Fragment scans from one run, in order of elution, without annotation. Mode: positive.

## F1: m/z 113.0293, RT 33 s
20-100%: [88.003 86.086 86.009 85.000 81.047 80.042 72.035 71.993 70.986 68.040 59.919 55.035 54.995]
5-20%: [84.071 71.942 71.007 57.929]

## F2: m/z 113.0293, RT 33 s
20-100%: [85.003 70.987 54.026 53.030]
5-20%: [86.000 80.040 69.979 68.040 67.033 59.981 58.984 55.033]
0-5%: [72.984]

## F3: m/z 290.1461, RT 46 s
20-100%: [275.049 263.028 256.836 247.178 218.989 216.954 170.058 169.049 131.031]

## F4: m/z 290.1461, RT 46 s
20-100%: [276.050 273.105 264.124 230.096 227.085 221.051 204.025 202.080 199.947 192.947 165.942 144.057]
5-20%: [171.961]

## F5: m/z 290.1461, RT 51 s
20-100%: [247.054 237.999 221.057 208.046 198.029 165.975 148.049 146.032 136.070 126.064 106.954 84.021 83.024 81.937 69.010 55.035 54.997]
5-20%: [239.054 237.097 213.089 127.006 82.008]

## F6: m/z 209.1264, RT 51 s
20-100%: [70.043]
5-20%: [154.045 137.041 125.044 109.051 98.035 91.032 71.047 67.033 55.036]
0-5%: [150.049 146.069 139.030 136.964 135.021 104.952 97.016 86.077 80.027 57.049 56.029 55.913]

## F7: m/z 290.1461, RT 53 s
20-100%: [272.061 234.088 178.131]

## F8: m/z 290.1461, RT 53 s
20-100%: [263.080 229.073 220.074 219.078 203.033 202.059 189.976 180.023 167.061 150.069 135.979 83.045]

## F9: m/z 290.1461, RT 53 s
20-100%: [190.041 177.084 173.091 156.955 150.022 147.042 120.025 94.047 93.057 82.014 58.048]
5-20%: [155.026 153.048]

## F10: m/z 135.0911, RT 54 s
20-100%: [91.039 77.023 66.019 65.023 54.020 53.024 51.009]
5-20%: [133.059 107.033 94.048 93.040 92.040 90.028 81.921 80.033 79.025 78.031 78.017 75.005 68.035 67.031 64.997]

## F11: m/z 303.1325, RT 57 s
20-100%: [286.109 285.107 195.076]
5-20%: [267.096 250.086 207.079 196.081 123.065]
0-5%: [288.087 287.111 245.103 237.081 226.089 225.080 224.075 221.090 206.068 171.073 128.098 127.022 85.024 61.016]

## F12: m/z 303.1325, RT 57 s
20-100%: [195.076]
5-20%: [207.073 196.080 61.018]
0-5%: [209.098 208.083 206.067 182.071 169.070 168.062 167.051 142.054 138.092 86.083 84.063 83.033 81.055]

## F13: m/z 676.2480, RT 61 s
20-100%: [676.240]
5-20%: [510.100 501.180 485.126 461.974 460.096 437.230 357.062 334.039 316.153 289.097 281.064 277.009 273.035 263.030 261.013 243.019 234.964 224.049 214.961 203.995 176.073]

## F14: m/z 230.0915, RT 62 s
20-100%: [213.056 204.094 203.103 187.073 163.095 158.069 147.034 144.068 140.054 118.053 118.015]
5-20%: [213.031 205.079 184.161 181.976 118.041 109.086]

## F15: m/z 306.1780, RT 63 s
20-100%: [263.073 222.088 189.076 169.066 149.087 131.038 124.106 124.056 123.084 96.028 95.034 93.060 57.059 54.024]
5-20%: [236.096 193.066 189.964 187.071 183.028 149.054 135.082]

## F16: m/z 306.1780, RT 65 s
20-100%: [260.156 250.091 242.059 235.975 104.095]
5-20%: [273.023 249.982]

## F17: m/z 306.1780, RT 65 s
20-100%: [291.107 290.028 288.053 281.035 263.146 234.135 230.005 224.045 218.097 216.033 196.078 183.099 180.126 180.091 177.016 162.027 159.036 136.067 101.023 86.083 81.020 68.986]

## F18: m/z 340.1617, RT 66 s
20-100%: [325.129 300.132 298.039 251.999 234.118 233.114 229.037 223.127 207.096 176.050 167.926 125.079 121.059 92.120]
5-20%: [323.228 312.734 312.074 229.120]

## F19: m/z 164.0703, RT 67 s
20-100%: [164.068]
0-5%: [149.099 137.073 136.072 136.040 123.060 122.088 122.057 121.052 120.041 119.044 108.042 82.063 67.051]

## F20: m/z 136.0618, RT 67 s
20-100%: [136.059 119.033]
5-20%: [120.035 94.037 92.022 91.052]
0-5%: [122.085 109.052 94.063 79.053 67.028 65.037]

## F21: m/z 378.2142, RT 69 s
20-100%: [363.176 362.138 362.080 361.165 337.154 334.074 266.071 260.009 254.077 203.061 130.048]

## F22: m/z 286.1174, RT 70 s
20-100%: [268.099]
5-20%: [269.104 162.081 151.043 144.073 130.056 125.026]

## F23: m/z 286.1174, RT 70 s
20-100%: [268.098 162.080 144.071 125.027]
5-20%: [269.103 131.058 130.058 127.045 126.028 105.063 82.020]
0-5%: [252.076 226.097 225.093 219.070 185.120 163.088 159.078 143.060 80.044]

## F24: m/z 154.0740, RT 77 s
20-100%: [70.037 56.993]
5-20%: [128.024 127.021 126.057 97.032 97.007 96.015 82.034 71.044 68.023 58.037]
0-5%: [138.041 130.035 129.031 126.007 111.990 102.996]

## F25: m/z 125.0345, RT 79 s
20-100%: [82.017 55.008 54.026]
5-20%: [83.020 71.058 57.925]
0-5%: [97.065 84.019 82.051 58.055]

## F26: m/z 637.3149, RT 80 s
20-100%: [637.307]
5-20%: [405.197 255.083]
0-5%: [603.303 590.301 548.252 505.215 466.211 455.196 454.223 410.209 407.206 406.199 377.180 363.155 355.181 322.119 225.108 223.091 209.080 181.044 123.078]

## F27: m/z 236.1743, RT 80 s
20-100%: [194.976 194.150 177.126 141.054 55.046]
5-20%: [219.137 218.106 211.055 210.109 209.102 209.010 208.047 195.154 194.092 194.075 177.078 165.052 154.048 142.082 135.077 134.083 99.014]

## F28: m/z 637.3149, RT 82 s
20-100%: [590.298 506.208 505.202 406.190 405.186 255.063]
5-20%: [592.293 591.301 548.258 456.183 455.183 438.187 407.190 390.173 377.163 308.162 267.143 256.073 225.092 181.030 168.031 155.050]

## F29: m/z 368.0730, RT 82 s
20-100%: [337.039 337.022 336.018 161.022]
5-20%: [314.088 289.688 286.138 281.008 264.068 245.098 242.082 235.029 225.835 203.003 170.013 57.049]
0-5%: [337.102 244.095]

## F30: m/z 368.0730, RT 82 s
20-100%: [368.076 336.023 247.017 243.130 126.016]
5-20%: [353.180 337.023 310.126 267.049 259.045 256.065 249.065 246.114 243.086 242.056 241.108 241.020 227.030 223.978 136.008 125.011 95.039]

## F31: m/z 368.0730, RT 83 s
20-100%: [355.103 308.104 301.128 296.007 278.053 267.098 264.071 264.050 249.070 225.070 200.079 180.124 177.029 167.055 150.025 150.011 147.025 124.022 113.962 92.028 57.053 57.014]

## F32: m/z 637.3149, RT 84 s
20-100%: [637.314]
5-20%: [591.334 590.316 406.204 405.209 355.193 277.120 237.113 165.060]
0-5%: [492.142 477.222 455.207 422.209 410.214 407.237 382.209 377.185 356.194 289.121 282.095 144.079 123.069]

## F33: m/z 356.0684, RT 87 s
20-100%: [356.066 338.053]
5-20%: [340.053 283.020 214.026 103.051]
0-5%: [353.990 339.123 339.062 311.970 308.032 279.063 261.155 245.159 231.031 215.026 193.044 127.075]

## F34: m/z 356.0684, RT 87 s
20-100%: [226.030 214.030 106.060 93.031 82.026]
5-20%: [301.069 296.139 251.101 233.995 227.087 223.079 195.083 188.143 166.062 136.071 125.030 122.058 120.076 105.072 84.957 79.051 61.026]

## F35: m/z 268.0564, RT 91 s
20-100%: [268.057]
0-5%: [253.045 252.112 242.160 238.124 232.095 222.045 196.066 193.075 188.018 187.198 169.069 155.077 147.001 133.098 131.065 127.045]

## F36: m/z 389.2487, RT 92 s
20-100%: [336.125 331.193 292.147 286.045 262.044 257.124 234.100 211.002 202.014 200.083 193.059 189.994 182.968 167.047 157.154 150.096 136.045 135.040 108.073 102.075 96.041 87.036]

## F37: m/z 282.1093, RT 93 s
20-100%: [282.106]
0-5%: [280.239 270.053 247.086 208.111 104.987 100.072 59.046]

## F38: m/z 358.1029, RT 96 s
20-100%: [358.101]
0-5%: [341.118 341.032 332.131 332.105 326.110 318.150 317.179 316.117 299.123 252.155 229.091 225.142 223.087 185.075 166.081 147.074 145.065 137.064]

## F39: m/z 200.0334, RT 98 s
20-100%: [172.031 154.152 89.032]
5-20%: [174.060 173.083 173.041 159.036 156.991 154.018 145.073 144.038 136.055 132.067 131.075 116.043 103.049 57.068]

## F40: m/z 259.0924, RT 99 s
20-100%: [259.089 240.948 230.967 218.112 217.054 214.118 202.977 186.082 177.096 156.964 136.067]
5-20%: [244.081 227.048 223.080 216.096 215.054 212.965 204.019 191.095 123.084 81.024 57.065]

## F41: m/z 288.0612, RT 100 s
20-100%: [288.061 272.132 264.064 263.088 244.085 232.979 224.199 216.120 215.080 203.076 202.155 202.070 189.099 172.116 160.036 159.045 155.123 141.065 139.049 112.097 98.063 81.069]

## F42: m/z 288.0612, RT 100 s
20-100%: [233.104 216.073 205.066 190.072 189.053 187.063 185.063 165.063 157.080 134.053 121.030 115.052 112.060 105.067 103.052 102.032 95.083 93.068 69.033 58.063 55.053 55.016]

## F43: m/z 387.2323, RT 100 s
20-100%: [387.234]
5-20%: [371.159 353.148 344.215 341.241 319.154 297.151 290.969 267.108 264.010 257.099 248.152 247.067 228.105 225.146 223.084 200.067 167.072 125.054 112.073 105.070 55.052]

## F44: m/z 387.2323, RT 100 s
20-100%: [387.233 331.155 224.086 131.118]
5-20%: [370.131 343.108 331.081 319.103 289.036 276.192 267.114 249.008 244.154 240.103 225.148 223.170 223.083 196.135 187.013 175.105 149.098 129.098]

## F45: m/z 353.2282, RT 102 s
20-100%: [353.227 70.063]
5-20%: [335.220 327.077 318.206 317.015 242.020 236.087 231.024 230.022 129.068 121.060]
0-5%: [301.225 294.091 255.073 250.078 236.114 231.127 215.064 165.061 160.030 86.094]

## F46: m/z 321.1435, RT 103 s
20-100%: [321.145 197.118]
5-20%: [209.116 198.120 113.031]
0-5%: [305.173 303.113 250.095 210.116 183.075 155.104 125.035 73.063 57.034]

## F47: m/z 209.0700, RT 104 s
20-100%: [209.067 181.072]
5-20%: [185.062 182.074 153.100]
0-5%: [195.048 155.059 154.058 128.043 95.084 77.030]

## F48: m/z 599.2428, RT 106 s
20-100%: [599.242]
0-5%: [555.202 552.736 540.082 454.983 437.189 343.100 288.142 140.066]

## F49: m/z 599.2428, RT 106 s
20-100%: [599.240 438.189 437.187]
5-20%: [466.170 416.140]
0-5%: [528.265 494.075 465.172 456.123 439.205 417.142 399.128 372.054 370.048 329.098 315.126 303.124 298.099 231.978 225.098 140.074 107.006]

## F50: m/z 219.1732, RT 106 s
20-100%: [219.170]
5-20%: [175.953 161.094 129.011 95.081]
0-5%: [195.086 178.121 178.085 174.127 165.047 160.090 159.107 131.041 120.090 119.115 109.096 93.063 91.051 81.064 79.053 71.048 57.065]

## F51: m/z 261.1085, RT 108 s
20-100%: [261.107]
5-20%: [247.173]
0-5%: [234.130 219.172 219.003 213.151 203.154 185.029 179.078 179.009 173.092 167.107 156.985 144.042 121.098 107.085 93.070 92.056]

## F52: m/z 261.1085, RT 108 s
20-100%: [261.108 247.152 246.185 219.171 218.160 176.943 175.951 162.090 135.112 134.073 125.034 120.078 111.079 107.081]
5-20%: [247.033 234.988 219.015 205.169 203.051 174.949 165.097 73.030]

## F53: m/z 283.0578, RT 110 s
20-100%: [283.061 268.111 266.071 225.046 198.129 130.064]
5-20%: [269.123 267.068 265.088 256.145 253.045 252.972 240.068 236.160 230.082 215.958 199.103 197.059 176.065 171.077 169.058 159.060]

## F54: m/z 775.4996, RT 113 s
20-100%: [775.506]
0-5%: [771.133 758.491 576.172 494.324 487.187 486.086 420.159 410.231 383.029 353.089 331.098 160.033]

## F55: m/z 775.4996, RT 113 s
20-100%: [775.503]
0-5%: [773.372 757.334 750.380 735.677 733.240 712.449 651.304 640.068 591.270 506.202 489.331 445.172 425.084 425.016 369.147 362.194 293.217 274.166 205.091 140.069 59.047]

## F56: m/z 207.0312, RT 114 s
20-100%: [207.031]
5-20%: [194.139 193.075 192.104 191.121 190.119 179.116 172.115 169.070 168.048 151.085 108.072]
0-5%: [192.007 191.920 191.013 189.066 180.101 177.058 174.085 96.080 83.085 68.052]

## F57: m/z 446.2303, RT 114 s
20-100%: [446.232]
5-20%: [430.204 429.301 413.199 412.137 406.027 405.195 390.122 386.077 346.132 327.098 318.157 301.134 292.126 276.100 253.151 234.086 233.194 194.042 180.057 157.025]
0-5%: [191.068]

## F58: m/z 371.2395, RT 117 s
20-100%: [356.057 331.195 318.150 285.043 274.056 271.160 256.018 253.141 236.059 233.151 227.106 225.130 184.033 172.067 151.077 151.042 111.113 105.067 95.080 77.033]
5-20%: [135.029 86.092]

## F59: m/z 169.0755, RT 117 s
20-100%: [169.072]
5-20%: [155.060 144.958 142.058 141.069 130.062 127.080 105.064 93.055 89.034 73.026 71.084 69.066 68.985 67.053 65.034 57.065]
0-5%: [144.137 141.053 115.049 95.080 60.074]

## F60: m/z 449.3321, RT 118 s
20-100%: [449.331]
5-20%: [434.268 422.300 359.106 349.017 333.153 332.156 315.189 302.098 299.118 279.195 257.136 194.111 169.160 125.027 95.083 81.065]
0-5%: [403.081 351.288 325.113 140.069 109.059]

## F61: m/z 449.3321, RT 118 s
20-100%: [449.327 406.142 405.258 396.051 388.106 257.117 249.076 245.091 223.105 219.084 194.105 174.044 169.153 165.018 135.081 105.059 102.086 101.016 98.079 94.059 86.097 85.044]

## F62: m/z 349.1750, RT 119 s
20-100%: [349.174 225.147]
5-20%: [237.145 226.151 125.035 113.033 55.016]
0-5%: [238.146 125.093 83.058]

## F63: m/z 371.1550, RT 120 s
20-100%: [371.155 355.297 354.083 353.212 345.081 332.137 319.132 315.191 313.055 311.192 308.155 299.153 292.075 261.223 241.047 208.102 167.081 155.103 147.119 102.050 80.022 70.062]

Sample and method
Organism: Antarctic bacteria
Mass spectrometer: Agilent QTOF
Dataset: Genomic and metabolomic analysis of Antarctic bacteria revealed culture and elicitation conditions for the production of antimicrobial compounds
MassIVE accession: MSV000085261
